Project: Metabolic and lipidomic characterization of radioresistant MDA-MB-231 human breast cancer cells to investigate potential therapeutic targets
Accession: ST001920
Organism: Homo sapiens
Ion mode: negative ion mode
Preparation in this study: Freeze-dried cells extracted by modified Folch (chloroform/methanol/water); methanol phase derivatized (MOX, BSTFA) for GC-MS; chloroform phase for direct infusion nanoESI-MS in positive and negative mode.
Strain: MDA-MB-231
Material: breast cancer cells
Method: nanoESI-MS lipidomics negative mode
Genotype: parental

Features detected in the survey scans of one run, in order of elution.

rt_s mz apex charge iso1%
68 818.4 5.2e3 - -
68 577.1 3.3e3 - -
68 810.6 3.2e3 1 67
68 887.2 3.2e3 - -
68 812.5 2.7e3 - -
68 589.5 2.4e3 - -
68 556.9 4.6e3 - -
68 550.1 4.2e3 - -
68 589.2 4.2e3 - -
68 784.3 3.8e3 - -
68 606.6 3.6e3 - -
68 622.0 2.7e3 - -
68 533.4 2.5e3 - -
68 746.5 2.4e3 - -
68 512.3 2.3e3 - -
68 1064.1 2.1e3 - -
68 569.2 3.6e3 - -
68 589.7 3.3e3 - -
68 632.1 3.0e3 - -
68 837.6 2.9e3 - -
68 766.5 2.3e3 1 74
68 814.5 2.2e3 - -
68 570.8 2.0e3 - -
68 582.6 5.2e3 - -
68 610.2 5.1e3 - -
68 580.3 4.8e3 - -
68 861.6 4.5e3 - -
68 757.9 4.3e3 - -
68 560.3 3.7e3 - -
68 552.4 3.5e3 - -
68 599.1 2.6e3 - -
68 549.1 2.5e3 - -
68 577.6 2.4e3 - -
68 576.0 4.1e3 - -
68 618.1 3.9e3 1 47
68 721.5 3.0e3 - -
68 622.9 2.9e3 - -
68 817.5 2.9e3 - -
68 600.2 2.9e3 - -
68 550.5 2.7e3 - -
68 633.6 2.6e3 - -
69 761.5 5.2e3 - -
69 582.3 5.2e3 - -
69 560.0 4.2e3 - -
69 792.6 2.7e3 - -
69 831.8 2.5e3 - -
69 775.8 2.4e3 - -
69 1045.2 2.0e3 - -
69 864.6 3.6e3 - -
69 784.9 3.6e3 - -
69 719.6 3.5e3 - -
69 1066.7 3.5e3 - -
69 576.4 3.0e3 - -
69 816.4 2.7e3 - -
69 507.1 2.7e3 - -
69 626.5 2.2e3 - -
69 745.6 2.2e3 - -
69 844.5 3.3e3 - -
69 551.1 3.4e3 - -
69 1040.5 3.1e3 1 80
69 600.5 3.1e3 - -
69 1067.1 2.8e3 - -
69 804.6 2.8e3 - -
69 599.2 2.5e3 - -
69 1088.6 2.2e3 - -
69 656.0 2.0e3 - -
69 615.6 4.1e3 - -
69 613.9 3.8e3 - -
69 626.2 3.2e3 - -
69 634.0 2.6e3 - -
69 553.2 2.2e3 - -
69 622.5 2.1e3 - -
69 820.5 2.0e3 - -
69 558.2 4.5e3 - -
69 784.2 3.4e3 - -
69 774.4 2.6e3 - -
69 1030.0 2.1e3 - -
69 836.5 4.5e3 - -
69 596.0 4.4e3 1 62
69 588.0 4.4e3 - -
69 538.5 3.9e3 - -
69 593.0 3.6e3 - -
69 581.0 2.9e3 - -
69 889.6 2.8e3 - -
69 1041.4 2.7e3 - -
70 509.4 4.5e3 - -
70 580.1 4.2e3 - -
70 552.0 4.1e3 - -
70 1066.2 3.4e3 - -
70 805.5 3.3e3 - -
70 600.1 3.1e3 - -
70 750.6 3.1e3 - -
70 630.8 3.0e3 - -
70 791.4 2.9e3 - -
70 1041.7 2.7e3 - -
70 757.6 2.6e3 - -
70 642.1 2.4e3 - -
70 913.6 2.1e3 - -
70 886.8 3.6e3 - -
70 746.7 2.4e3 - -
